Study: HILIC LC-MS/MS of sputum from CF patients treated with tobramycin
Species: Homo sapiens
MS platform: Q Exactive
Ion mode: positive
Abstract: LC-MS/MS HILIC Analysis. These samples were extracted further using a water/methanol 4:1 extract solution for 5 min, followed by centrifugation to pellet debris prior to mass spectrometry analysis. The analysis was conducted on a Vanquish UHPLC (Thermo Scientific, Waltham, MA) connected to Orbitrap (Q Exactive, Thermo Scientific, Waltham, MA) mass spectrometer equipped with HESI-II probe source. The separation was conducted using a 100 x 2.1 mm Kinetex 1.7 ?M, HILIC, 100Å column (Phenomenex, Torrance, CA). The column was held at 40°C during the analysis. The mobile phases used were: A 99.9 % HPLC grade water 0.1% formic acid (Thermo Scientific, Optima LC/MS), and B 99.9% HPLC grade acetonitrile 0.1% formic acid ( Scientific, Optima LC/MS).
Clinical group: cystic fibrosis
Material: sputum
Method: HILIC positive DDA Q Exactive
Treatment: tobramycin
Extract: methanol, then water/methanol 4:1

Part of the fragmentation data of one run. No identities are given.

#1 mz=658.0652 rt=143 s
(76.9804, 289) (88.0637, 1992) (90.0605, 451) (177.0435, 10000) (179.0406, 7393) (181.0380, 711) (190.8743, 293) (230.0470, 391) (232.0445, 498) (283.0499, 4922) (285.0469, 8906) (287.0435, 1665) (336.0526, 2089) (338.0504, 6201) (339.0479, 359) (340.0481, 2698) (393.0512, 392) (554.9742, 307)

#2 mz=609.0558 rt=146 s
(88.0637, 939) (90.0610, 651) (177.0435, 3730) (179.0406, 10000) (181.0379, 5972) (187.2010, 522) (232.0450, 404) (285.0466, 4666) (287.0436, 6562) (289.0410, 3286) (338.0520, 789) (340.0477, 4939) (342.0453, 4255) (344.0420, 804) (568.9312, 463) (579.6327, 495)

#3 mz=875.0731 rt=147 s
(177.0435, 6562) (179.0406, 7852) (181.0379, 3391) (231.8787, 1736) (233.8760, 2384) (283.0491, 2281) (285.0458, 6860) (287.0430, 6064) (289.0400, 1548) (336.0517, 2330) (338.0497, 8857) (339.0477, 2991) (340.0471, 10000) (342.0452, 3452) (391.0540, 2252) (392.0518, 2205) (393.0504, 5898) (394.0479, 2588) (395.0482, 2568) (446.0543, 2693) (448.0492, 2246) (715.0634, 1591)

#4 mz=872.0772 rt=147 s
(177.0434, 6782) (179.0406, 5200) (181.0374, 1530) (283.0492, 4519) (285.0467, 7720) (287.0437, 3279) (336.0524, 3938) (337.0522, 1458) (338.0499, 10000) (339.0480, 2419) (340.0472, 6069) (342.0434, 977) (390.0557, 1092) (391.0533, 3789) (392.0517, 2563) (393.0500, 3479) (444.0562, 2457) (446.0521, 2245) (447.3461, 862) (448.0528, 1091) (711.0706, 1100) (713.0651, 975)

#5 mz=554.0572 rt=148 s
(88.0638, 1974) (95.0536, 294) (119.1246, 307) (177.0435, 5542) (178.8379, 357) (179.0408, 10000) (181.0376, 4185) (283.0505, 1525) (285.0468, 5161) (287.0440, 6743) (289.0407, 2070) (338.0515, 3054) (340.0469, 4451) (342.0428, 2751) (393.0541, 396) (395.0474, 383)

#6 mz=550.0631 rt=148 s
(88.0637, 2115) (177.0435, 10000) (178.8722, 305) (179.0409, 6133) (232.0440, 461) (283.0492, 6221) (285.0461, 4841) (287.0443, 1335) (293.6927, 307) (329.6737, 316) (336.0530, 3774) (338.0503, 4788) (340.0468, 620) (389.0545, 523) (447.3483, 356)

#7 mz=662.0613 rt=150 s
(78.0970, 287) (85.0180, 319) (88.0637, 1346) (177.0435, 3806) (179.0405, 10000) (181.0376, 4146) (234.0411, 425) (283.0500, 1597) (285.0468, 5181) (287.0435, 6172) (289.0420, 2455) (338.0508, 1754) (340.0478, 3848) (342.0442, 1914) (602.5990, 454)

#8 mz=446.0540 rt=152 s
(88.0637, 2544) (168.0520, 588) (177.0436, 8594) (179.0408, 10000) (181.0378, 2842) (222.0378, 613) (283.0495, 911) (285.0473, 3110) (287.0433, 3154) (338.0520, 1157) (340.0482, 1310)

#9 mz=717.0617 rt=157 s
(88.0638, 463) (90.0610, 537) (177.0439, 3105) (179.0405, 10000) (181.0376, 4871) (183.0344, 548) (183.9971, 629) (232.0439, 550) (283.0484, 463) (285.0462, 5835) (287.0435, 9653) (288.0399, 495) (289.0410, 4619) (290.0019, 657) (291.0359, 627) (292.0000, 501) (308.3806, 407) (338.0508, 1368) (340.0471, 5249) (342.0433, 4001) (344.0416, 508) (691.4280, 511)

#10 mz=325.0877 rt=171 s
(117.0905, 436) (119.1427, 259) (152.0566, 1484) (174.0385, 10000) (243.9487, 264) (261.9620, 1530)

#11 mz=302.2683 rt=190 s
(102.0549, 485) (112.0502, 118) (116.0702, 1030) (123.0804, 144) (126.0548, 191) (152.0567, 10000) (164.1067, 101) (302.2686, 2014)

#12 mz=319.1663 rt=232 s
(115.0758, 241) (121.0648, 1213) (123.0804, 304) (272.8537, 975) (319.1663, 10000)
